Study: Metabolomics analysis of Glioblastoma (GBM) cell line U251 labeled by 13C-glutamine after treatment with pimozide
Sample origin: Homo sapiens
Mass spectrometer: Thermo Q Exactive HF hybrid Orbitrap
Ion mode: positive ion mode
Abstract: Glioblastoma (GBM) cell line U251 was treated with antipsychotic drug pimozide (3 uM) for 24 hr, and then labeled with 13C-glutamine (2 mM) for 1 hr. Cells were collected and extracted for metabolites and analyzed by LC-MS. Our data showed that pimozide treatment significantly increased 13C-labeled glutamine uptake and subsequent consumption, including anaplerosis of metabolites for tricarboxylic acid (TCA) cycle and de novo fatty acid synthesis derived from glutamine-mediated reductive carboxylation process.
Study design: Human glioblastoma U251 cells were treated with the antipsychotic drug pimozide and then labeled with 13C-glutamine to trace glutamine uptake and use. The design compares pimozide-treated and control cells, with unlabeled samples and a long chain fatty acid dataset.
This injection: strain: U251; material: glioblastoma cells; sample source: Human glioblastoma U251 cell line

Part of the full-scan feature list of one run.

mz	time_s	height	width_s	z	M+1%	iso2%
132.102	428	1.3e5	68	-	-	-
134.019	428	6.7e5	4	-	-	-
442.024	428	5.5e5	2	1	13	-
456.039	428	5.3e5	3	1	15	-
121.006	428	2.1e5	3	-	-	-
368.028	428	1.6e5	3	-	-	-
510.012	428	1.6e5	2	-	-	-
346.046	429	2.0e5	2	-	-	-
198.097	430	1.7e5	3	-	-	-
271.040	431	1.2e6	3	1	8	2
285.055	431	1.0e6	3	1	11	-
219.026	431	4.2e5	3	-	-	-
383.115	431	1.8e5	2	-	-	-
140.068	431	3.4e5	28	-	-	-
255.986	431	2.2e5	5	-	-	-
236.951	433	1.4e5	4	-	-	-
214.969	433	3.1e5	5	-	-	-
192.987	434	2.4e5	6	-	-	-
300.004	435	1.8e5	2	-	-	-
513.987	435	1.7e5	4	-	-	-
443.226	435	1.4e5	14	-	-	-
528.003	435	1.3e5	4	-	-	-
403.196	435	2.4e5	8	-	-	-
362.128	435	1.4e5	19	-	-	-
232.017	435	1.9e5	3	-	-	-
165.987	435	1.4e5	3	-	-	-
431.983	435	3.0e5	4	-	-	-
283.115	435	2.9e5	13	-	-	-
419.190	435	1.5e5	3	-	-	-
369.187	435	1.5e5	40	-	-	-
459.220	435	1.4e5	5	-	-	-
363.996	435	6.3e5	3	-	-	-
405.022	435	6.1e5	2	1	15	-
299.088	435	5.9e5	32	1	15	10
345.151	435	4.8e5	8	-	-	-
349.980	435	3.6e5	3	-	-	-
378.012	435	3.5e5	3	-	-	-
445.999	435	3.4e5	4	-	-	-
296.065	435	3.1e5	3	-	-	-
357.152	435	2.4e5	5	-	-	-
311.983	435	2.2e5	3	-	-	-
574.057	435	2.0e5	2	-	-	-
552.076	435	1.9e5	2	-	-	-
473.009	435	1.9e5	2	-	-	-
348.078	435	1.6e5	4	-	-	-
174.998	435	1.5e5	3	-	-	-
319.048	435	1.5e5	2	-	-	-
320.255	435	1.4e5	6	-	-	-
505.201	435	1.4e5	4	-	-	-
229.980	436	7.3e5	3	-	-	-
219.063	436	2.4e5	5	-	-	-
487.025	436	2.1e5	2	-	-	-
194.028	436	2.0e5	2	-	-	-
131.034	436	1.5e5	2	-	-	-
297.130	436	1.3e5	17	-	-	-
383.041	436	1.1e6	2	1	13	-
339.077	436	8.3e5	2	1	14	-
215.009	436	4.0e5	3	1	20	-
152.031	436	3.1e5	3	-	-	-
193.028	436	1.0e6	3	-	-	-
154.059	436	4.3e5	3	-	-	-
149.057	436	2.4e5	3	-	-	-
362.062	436	1.9e5	2	-	-	-
596.039	436	1.3e5	2	-	-	-
297.012	436	1.5e5	3	-	-	-
419.164	436	3.2e5	20	-	-	-
297.967	436	2.4e5	3	-	-	-
311.089	436	2.1e5	30	-	-	-
171.046	436	1.9e5	2	-	-	-
359.167	436	1.9e5	8	-	-	-
387.140	436	1.8e5	19	-	-	-
355.114	436	1.7e5	31	-	-	-
460.015	436	1.6e5	3	-	-	-
415.196	436	1.6e5	4	-	-	-
373.125	436	5.6e5	9	1	18	-
435.162	436	4.1e5	5	-	-	-
357.130	436	3.7e5	32	-	-	-
375.141	436	3.0e5	19	-	-	-
447.161	436	2.8e5	4	1	25	-
341.156	436	2.4e5	38	-	-	-
431.164	436	2.2e5	20	-	-	-
313.105	436	2.2e5	32	-	-	-
475.190	436	2.1e5	22	-	-	-
509.198	436	1.9e5	3	1	19	-
336.250	436	1.8e5	6	-	-	-
493.200	436	1.8e5	5	-	-	-
449.177	436	1.8e5	4	-	-	-
266.055	436	1.3e5	5	-	-	-
361.125	437	8.1e5	20	-	-	-
417.151	437	2.3e5	25	1	13	-
319.114	437	1.3e5	16	-	-	-
491.187	437	1.4e5	3	-	-	-
413.154	437	1.3e5	31	-	-	-
80.948	438	9.3e5	1	-	-	-
82.945	438	2.9e5	1	-	-	-
230.938	438	2.6e5	1	-	-	-
271.964	438	1.3e5	1	-	-	-
332.561	440	6.3e5	3	2	26	-
686.095	440	3.4e5	3	1	27	-
664.115	440	9.1e5	3	1	26	7
260.027	440	2.0e5	3	-	-	-
708.078	440	1.4e5	3	1	31	-
238.045	441	4.9e5	3	-	-	-
216.063	441	8.9e5	3	1	7	-
195.003	441	5.0e5	3	-	-	-
306.129	441	1.9e5	3	-	-	-
173.021	441	6.9e5	3	-	-	-
98.984	442	5.7e5	3	-	-	-
216.985	442	2.2e5	3	-	-	-
329.135	442	1.4e5	33	-	-	-
123.055	442	9.4e5	19	1	7	-
345.130	442	7.3e5	34	-	-	-
249.108	442	1.7e5	3	-	-	-
344.058	443	1.1e6	3	1	12	3
366.040	444	4.1e5	3	1	12	-
388.022	444	1.6e5	3	-	-	-
228.037	445	2.1e5	5	-	-	-
343.114	445	3.1e5	32	-	-	-
222.029	446	2.8e5	4	-	-	-
178.008	446	3.1e5	3	-	-	-
134.045	446	1.2e6	3	-	-	-
287.089	447	1.1e6	32	-	-	-
301.104	447	4.2e5	32	1	16	-
213.052	447	1.6e5	12	-	-	-
256.090	447	1.4e5	4	-	-	-
288.092	448	1.4e5	31	-	-	-
171.005	448	2.8e5	3	-	-	-
192.987	448	1.3e5	3	-	-	-
327.119	448	2.7e5	33	-	-	-
359.146	448	1.6e5	31	-	-	-
285.109	448	1.5e5	29	-	-	-
401.154	449	3.2e5	33	1	21	-
339.119	449	1.3e5	33	-	-	-
283.094	449	3.0e5	32	-	-	-
269.078	450	1.7e5	32	-	-	-
277.103	450	1.5e5	3	-	-	-
156.042	451	1.8e5	15	-	-	-
225.132	451	1.8e5	5	-	-	-
218.186	451	1.1e6	20	1	11	-
237.996	451	7.2e5	3	1	6	-
136.048	452	3.0e5	4	-	-	-
253.970	452	1.3e5	3	-	-	-
249.998	452	2.3e5	3	-	-	-
114.066	453	3.5e5	18	-	-	-
185.128	454	4.7e5	7	2	22	-
179.128	454	2.0e5	6	-	-	-
369.248	455	2.5e5	7	-	-	-
243.157	455	2.2e5	5	2	31	-
213.052	457	1.5e5	9	-	-	-
242.641	458	7.3e5	5	2	27	-
225.052	458	2.0e5	29	-	-	-
285.130	459	2.9e5	35	-	-	-
335.073	459	2.9e5	3	-	-	-
271.115	459	6.5e5	37	-	-	-
204.086	459	2.6e5	3	-	-	-
267.120	459	2.5e5	39	1	13	-
313.162	459	2.0e5	41	-	-	-
186.016	459	1.9e5	3	-	-	-
168.989	460	8.6e5	3	1	4	-
150.979	460	4.2e5	3	-	-	-
190.971	460	2.9e5	3	-	-	-
630.068	460	8.7e5	3	1	21	6
625.113	460	3.2e5	3	1	23	-
343.171	460	1.6e5	38	-	-	-
209.078	460	1.4e5	42	-	-	-
329.156	460	5.4e5	41	-	-	-
652.050	460	2.2e5	3	1	22	-
205.081	461	1.8e5	3	-	-	-
299.121	463	2.8e5	3	-	-	-
164.930	464	4.0e5	3	-	-	-
132.076	464	5.5e5	7	1	9	-
249.071	464	1.7e5	3	-	-	-
191.066	464	2.9e5	3	-	-	-
262.906	465	4.9e5	7	-	-	-
158.922	465	4.5e5	5	-	-	-
204.086	465	3.8e5	2	-	-	-
176.961	465	1.9e5	4	-	-	-
293.097	465	1.8e5	3	-	-	-
360.883	465	1.7e5	4	-	-	-
278.880	465	1.6e5	7	-	-	-
186.076	465	1.5e5	2	-	-	-
240.924	465	7.5e5	3	-	-	-
138.055	465	1.3e5	2	-	-	-
338.901	465	3.4e5	3	-	-	-
120.966	465	2.9e5	3	-	-	-
116.010	465	2.5e5	3	-	-	-
436.878	465	1.6e5	2	-	-	-
144.982	466	3.6e5	14	-	-	-
256.899	466	1.4e5	3	-	-	-
458.860	466	1.7e5	4	-	-	-
278.159	466	2.4e5	5	-	-	-
146.980	466	1.7e5	17	-	-	-
290.159	466	1.8e5	5	-	-	-
322.185	466	1.6e5	5	1	26	-
334.185	466	1.5e5	5	-	-	-
157.085	466	1.3e5	63	-	-	-
352.195	466	1.7e5	5	-	-	-
336.201	467	2.4e5	5	1	19	-
340.195	467	1.5e5	5	-	-	-
292.175	467	1.3e5	8	-	-	-
